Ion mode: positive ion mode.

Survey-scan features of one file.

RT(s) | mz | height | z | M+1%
42 | 146.166 | 3.2e2 | 1 | 13
43 | 128.022 | 2.0e2 | - | -
43 | 151.038 | 1.7e2 | - | -
43 | 198.940 | 6.9e2 | 1 | 24
43 | 200.971 | 4.7e2 | - | -
43 | 182.964 | 4.0e2 | - | -
43 | 111.012 | 3.5e2 | - | -
43 | 125.988 | 3.5e2 | - | -
43 | 556.864 | 3.4e2 | 1 | 48
43 | 214.919 | 3.4e2 | - | -
43 | 640.890 | 3.2e2 | - | -
43 | 312.923 | 2.9e2 | 1 | 35
43 | 654.870 | 2.7e2 | - | -
43 | 656.867 | 2.6e2 | 1 | 56
43 | 224.993 | 2.6e2 | - | -
43 | 639.891 | 2.5e2 | - | -
43 | 638.889 | 2.4e2 | - | -
43 | 398.907 | 2.4e2 | - | -
43 | 670.846 | 2.3e2 | 1 | 66
43 | 540.884 | 2.2e2 | - | -
43 | 655.871 | 2.2e2 | - | -
43 | 641.893 | 2.2e2 | - | -
43 | 382.932 | 2.1e2 | - | -
43 | 384.928 | 2.1e2 | - | -
43 | 328.900 | 2.0e2 | - | -
43 | 114.990 | 2.0e2 | 1 | 16
43 | 642.880 | 1.8e2 | 1 | 61
43 | 239.969 | 1.8e2 | - | -
43 | 414.888 | 1.8e2 | - | -
43 | 458.856 | 1.8e2 | - | -
43 | 572.844 | 1.8e2 | 1 | 53
43 | 202.974 | 1.7e2 | 1 | 18
43 | 400.908 | 1.6e2 | - | -
43 | 216.954 | 1.6e2 | 1 | 18
43 | 201.977 | 1.6e2 | - | -
43 | 410.926 | 1.4e2 | - | -
43 | 184.964 | 1.3e2 | 1 | 19
43 | 383.929 | 1.2e2 | - | -
44 | 223.990 | 6.1e2 | - | -
44 | 442.881 | 4.0e2 | - | -
44 | 426.904 | 3.3e2 | - | -
44 | 225.991 | 2.7e2 | - | -
44 | 427.905 | 1.7e2 | - | -
44 | 542.882 | 1.5e2 | - | -
44 | 268.953 | 1.5e2 | - | -
44 | 541.888 | 1.3e2 | - | -
44 | 183.967 | 1.3e2 | - | -
44 | 112.009 | 3.2e2 | - | -
44 | 428.903 | 1.7e2 | - | -
44 | 444.882 | 1.5e2 | - | -
44 | 686.819 | 1.2e2 | 1 | 71
45 | 131.129 | 3.7e2 | - | -
45 | 114.103 | 3.0e2 | - | -
46 | 320.867 | 9.9e2 | 1 | 21
46 | 336.846 | 5.3e2 | - | -
46 | 488.794 | 4.0e2 | - | -
47 | 542.734 | 1.9e3 | - | -
47 | 458.772 | 1.4e3 | 1 | 7
47 | 544.734 | 1.0e3 | - | -
47 | 632.659 | 6.1e2 | - | -
47 | 716.623 | 5.9e2 | - | -
47 | 380.769 | 4.9e2 | - | -
47 | 800.586 | 4.4e2 | - | -
47 | 878.586 | 3.6e2 | - | -
47 | 802.586 | 3.2e2 | - | -
47 | 880.584 | 3.1e2 | - | -
47 | 712.662 | 2.7e2 | - | -
47 | 546.734 | 2.5e2 | - | -
47 | 1136.441 | 2.3e2 | - | -
47 | 382.769 | 2.1e2 | - | -
47 | 966.539 | 1.8e2 | - | -
47 | 294.849 | 1.6e2 | - | -
47 | 882.577 | 1.6e2 | - | -
47 | 1050.504 | 1.5e2 | - | -
48 | 290.847 | 3.4e3 | - | -
48 | 206.881 | 1.9e3 | - | -
48 | 292.850 | 1.2e3 | - | -
48 | 122.924 | 1.1e3 | - | -
48 | 208.888 | 7.1e2 | - | -
48 | 796.629 | 3.4e2 | - | -
48 | 464.735 | 2.6e2 | - | -
48 | 124.926 | 2.5e2 | - | -
48 | 628.700 | 2.3e2 | - | -
48 | 376.812 | 1.3e2 | - | -
48 | 700.631 | 2.5e2 | - | -
48 | 601.771 | 1.3e2 | - | -
48 | 958.513 | 1.3e2 | - | -
49 | 251.033 | 8.6e2 | - | -
49 | 181.964 | 6.9e2 | - | -
49 | 222.989 | 1.5e3 | - | -
49 | 208.975 | 8.5e2 | - | -
50 | 213.077 | 2.7e2 | - | -
50 | 175.118 | 5.2e2 | - | -
50 | 139.916 | 3.8e2 | - | -
50 | 147.077 | 3.7e2 | - | -
50 | 258.112 | 2.1e2 | - | -
51 | 130.048 | 5.0e2 | - | -
51 | 104.102 | 6.4e2 | - | -
52 | 148.060 | 3.9e2 | - | -
52 | 219.028 | 2.5e2 | 1 | 11
